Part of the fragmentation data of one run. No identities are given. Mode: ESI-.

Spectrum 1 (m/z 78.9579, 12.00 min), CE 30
peak_list:
  78.9580: 100

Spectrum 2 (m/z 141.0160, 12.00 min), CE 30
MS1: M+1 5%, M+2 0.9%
peak_list:
  58.7730: 6
  59.0127: 100
  78.4214: 5
  100.8178: 7
  111.2628: 6
  111.4926: 7
  121.1095: 6
  125.4624: 6
  130.5551: 6

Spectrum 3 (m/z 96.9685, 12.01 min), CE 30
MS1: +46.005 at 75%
peak_list:
  78.9580: 100
  96.9686: 23

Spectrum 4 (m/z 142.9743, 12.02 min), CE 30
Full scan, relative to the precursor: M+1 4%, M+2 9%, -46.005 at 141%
peak_list:
  55.0157: 31
  56.9858: 31
  59.0128: 100
  61.0169: 47
  72.0811: 33
  97.0971: 34
  97.8976: 32

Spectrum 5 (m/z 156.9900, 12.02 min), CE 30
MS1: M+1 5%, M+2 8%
peak_list:
  59.0127: 100

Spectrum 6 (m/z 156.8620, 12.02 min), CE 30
peak_list:
  59.0128: 100

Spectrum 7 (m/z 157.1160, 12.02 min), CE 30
peak_list:
  59.0127: 100

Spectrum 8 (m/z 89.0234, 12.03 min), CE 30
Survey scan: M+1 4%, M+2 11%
peak_list:
  68.9613: 1
  70.1006: 1
  71.0128: 3
  85.8864: 1
  87.0077: 2
  89.0234: 100

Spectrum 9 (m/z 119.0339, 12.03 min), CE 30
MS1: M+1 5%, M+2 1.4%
peak_list:
  82.9842: 85
  94.8624: 83
  97.9059: 78
  101.0892: 100

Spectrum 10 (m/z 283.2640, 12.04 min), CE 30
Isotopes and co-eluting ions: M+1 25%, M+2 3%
peak_list:
  201.0251: 1
  283.2641: 100

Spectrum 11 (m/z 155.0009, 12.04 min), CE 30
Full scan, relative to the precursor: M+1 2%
peak_list:
  58.9834: 2
  59.0127: 100

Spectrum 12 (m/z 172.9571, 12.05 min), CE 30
peak_list:
  154.9465: 100
  172.9571: 14

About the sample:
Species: Mus musculus
Mass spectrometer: Thermo Q Exactive HF-X Orbitrap
Study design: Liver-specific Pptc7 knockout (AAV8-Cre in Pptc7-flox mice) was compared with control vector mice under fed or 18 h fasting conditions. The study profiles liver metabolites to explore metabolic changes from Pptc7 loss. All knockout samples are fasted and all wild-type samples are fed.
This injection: extract: acetonitrile/methanol/water 4/4/2; method: HILIC negative mode; material: Liver; genotype: wild type; treatment: fed (control)
Project: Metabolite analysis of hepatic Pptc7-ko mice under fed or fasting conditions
